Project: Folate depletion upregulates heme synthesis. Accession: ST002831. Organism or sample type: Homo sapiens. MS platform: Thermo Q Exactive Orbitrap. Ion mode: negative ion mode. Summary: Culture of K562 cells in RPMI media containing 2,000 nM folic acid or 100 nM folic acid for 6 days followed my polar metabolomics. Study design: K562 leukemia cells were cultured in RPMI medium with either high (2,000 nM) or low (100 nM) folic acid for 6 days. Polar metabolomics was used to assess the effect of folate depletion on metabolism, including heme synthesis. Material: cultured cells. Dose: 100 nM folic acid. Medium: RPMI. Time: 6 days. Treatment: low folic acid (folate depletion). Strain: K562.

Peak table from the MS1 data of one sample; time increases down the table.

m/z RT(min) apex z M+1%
200.056 3.18 4.0e5 - -
139.051 3.18 4.0e5 - -
196.061 3.18 3.7e5 - -
95.025 3.18 3.5e5 - -
114.056 3.18 2.3e5 - -
101.061 3.18 1.8e5 - -
243.062 3.18 1.8e5 - -
269.078 3.18 1.7e5 - -
369.094 3.18 1.2e5 - -
409.125 3.18 1.2e5 - -
301.067 3.18 1.0e5 - -
373.104 3.18 8.6e4 - -
186.017 3.22 6.5e5 - -
453.029 3.22 5.7e5 1 14
317.051 3.22 5.3e5 - -
109.041 3.22 4.9e5 - -
123.020 3.22 3.7e5 - -
390.068 3.22 2.7e5 1 6
96.993 3.22 2.5e5 - -
75.009 3.22 2.5e5 - -
238.036 3.22 2.5e5 - -
387.037 3.22 2.3e5 - -
383.073 3.22 2.0e5 - -
111.004 3.22 2.0e5 - -
259.057 3.22 1.7e5 - -
439.099 3.22 1.4e5 1 14
244.082 3.22 1.3e5 - -
122.967 3.22 1.2e5 - -
259.064 3.22 1.2e5 - -
151.040 3.22 1.0e5 - -
273.072 3.22 1.0e5 - -
314.088 3.22 9.8e4 - -
116.959 3.22 9.7e4 - -
265.046 3.22 7.9e4 - -
371.109 3.22 7.7e4 - -
128.011 3.25 7.8e5 - -
103.040 3.25 6.4e5 - -
87.045 3.25 3.2e5 - -
215.028 3.25 2.2e5 - -
354.046 3.25 2.1e5 - -
96.977 3.25 1.7e5 - -
152.989 3.25 1.5e5 - -
256.236 3.25 1.4e5 - -
337.078 3.25 1.4e5 - -
293.070 3.25 1.3e5 - -
233.154 3.25 1.3e5 - -
154.998 3.25 1.2e5 - -
818.559 3.25 1.2e5 - -
238.072 3.25 1.1e5 - -
411.038 3.25 1.1e5 - -
301.020 3.25 9.9e4 - -
286.082 3.25 9.4e4 - -
288.044 3.25 8.9e4 - -
338.051 3.25 8.6e4 - -
353.060 3.25 8.4e4 - -
291.083 3.25 8.4e4 - -
236.105 3.25 8.1e4 - -
393.085 3.27 8.7e4 - -
168.030 3.29 7.2e5 - -
127.004 3.29 6.9e5 - -
89.024 3.29 6.8e5 - -
99.045 3.29 6.5e5 - -
100.016 3.29 4.7e5 - -
113.024 3.29 4.0e5 - -
124.040 3.29 3.4e5 - -
257.030 3.29 3.3e5 - -
115.040 3.29 2.4e5 - -
324.072 3.29 2.4e5 - -
114.936 3.29 1.9e5 - -
415.052 3.29 1.7e5 - -
359.043 3.29 1.7e5 - -
191.056 3.29 1.5e5 - -
377.073 3.29 1.1e5 - -
247.034 3.29 9.9e4 - -
498.060 3.29 9.5e4 - -
197.045 3.29 8.7e4 - -
435.095 3.29 8.4e4 - -
456.078 3.29 8.3e4 - -
239.019 3.29 8.1e4 - -
274.064 3.29 8.0e4 - -
329.099 3.29 7.8e4 - -
277.056 3.31 4.2e5 1 15
196.025 3.32 6.8e5 - -
221.066 3.32 6.3e5 - -
261.025 3.32 5.9e5 - -
233.030 3.32 5.0e5 - -
187.092 3.32 3.5e5 - -
163.014 3.32 3.1e5 - -
197.020 3.32 2.8e5 - -
113.013 3.32 2.7e5 - -
321.064 3.32 2.7e5 1 5
378.068 3.32 2.5e5 - -
187.054 3.32 1.9e5 - -
267.051 3.32 1.7e5 - -
199.072 3.32 1.5e5 - -
227.202 3.32 1.4e5 - -
282.062 3.32 1.4e5 - -
234.061 3.32 1.2e5 - -
385.089 3.32 9.8e4 - -
83.014 3.32 9.6e4 - -
310.068 3.32 8.9e4 - -
119.035 3.32 8.5e4 - -
339.036 3.32 8.5e4 - -
318.055 3.32 8.0e4 - -
294.072 3.32 8.0e4 - -
229.083 3.32 7.2e4 - -
254.030 3.36 7.7e5 1 19
227.056 3.36 5.2e5 - -
329.041 3.36 4.3e5 - -
129.056 3.36 3.7e5 - -
87.009 3.36 2.7e5 - -
190.032 3.36 2.6e5 - -
158.046 3.36 2.4e5 - -
230.030 3.36 1.8e5 - -
124.051 3.36 1.6e5 - -
167.035 3.36 1.5e5 - -
321.083 3.36 1.5e5 - -
227.031 3.36 1.3e5 - -
250.035 3.36 1.2e5 - -
239.056 3.36 1.1e5 - -
335.052 3.36 8.2e4 - -
265.035 3.36 8.0e4 - -
126.019 3.40 4.1e5 - -
187.039 3.40 3.7e5 - -
319.067 3.40 3.0e5 - -
201.051 3.40 1.8e5 - -
306.088 3.40 1.6e5 - -
130.931 3.40 1.4e5 - -
183.077 3.40 1.4e5 - -
283.093 3.40 1.3e5 - -
113.036 3.40 1.1e5 - -
122.025 3.40 1.0e5 - -
165.067 3.40 9.5e4 - -
223.025 3.40 9.4e4 - -
308.088 3.40 8.4e4 - -
397.039 3.40 8.2e4 - -
546.080 3.40 7.7e4 - -
405.067 3.40 7.3e4 - -
382.046 3.41 9.9e4 - -
230.067 3.43 7.0e5 1 13
115.003 3.43 6.1e5 - -
383.043 3.43 5.8e5 1 13
235.046 3.43 5.4e5 - -
107.061 3.43 5.2e5 - -
345.063 3.43 4.7e5 1 16
72.993 3.43 4.3e5 - -
497.057 3.43 3.4e5 - -
513.052 3.43 2.5e5 - -
296.078 3.43 2.2e5 - -
173.057 3.43 2.0e5 - -
73.029 3.43 2.0e5 - -
147.030 3.43 1.5e5 - -
848.605 3.43 1.4e5 - -
166.015 3.43 1.3e5 - -
227.020 3.43 1.3e5 - -
183.030 3.43 1.2e5 - -
169.062 3.43 1.2e5 - -
253.019 3.43 1.1e5 - -
339.047 3.43 1.0e5 - -
339.200 3.43 9.5e4 - -
221.154 3.43 9.4e4 - -
226.043 3.43 8.3e4 - -
98.001 3.43 7.9e4 - -
249.061 3.43 7.9e4 - -
343.067 3.43 7.4e4 - -
267.062 3.45 3.1e5 1 21
417.084 3.45 1.9e5 1 7
206.067 3.47 3.2e5 - -
146.046 3.47 3.2e5 - -
141.030 3.47 3.1e5 - -
285.042 3.47 1.7e5 - -
269.030 3.47 1.7e5 - -
223.044 3.47 1.5e5 - -
416.084 3.47 1.4e5 - -
105.046 3.47 1.4e5 - -
169.025 3.47 1.3e5 - -
138.020 3.47 1.3e5 - -
122.967 3.47 1.1e5 - -
372.057 3.47 1.1e5 - -
213.059 3.47 7.9e4 - -
345.083 3.47 7.8e4 - -
378.104 3.47 7.8e4 - -
307.084 3.50 5.2e5 - -
373.041 3.50 5.0e5 1 15
259.057 3.50 3.1e5 - -
93.046 3.50 2.4e5 - -
136.004 3.50 1.7e5 - -
173.009 3.50 1.7e5 - -
145.050 3.50 1.4e5 - -
251.067 3.50 1.3e5 - -
191.020 3.50 1.2e5 - -
201.976 3.50 1.2e5 - -
242.039 3.50 9.7e4 - -
355.067 3.50 9.6e4 - -
171.103 3.50 9.3e4 - -
108.033 3.50 9.1e4 - -
341.116 3.50 8.9e4 - -
331.067 3.50 8.4e4 - -
74.025 3.50 8.3e4 - -
122.048 3.50 7.6e4 - -
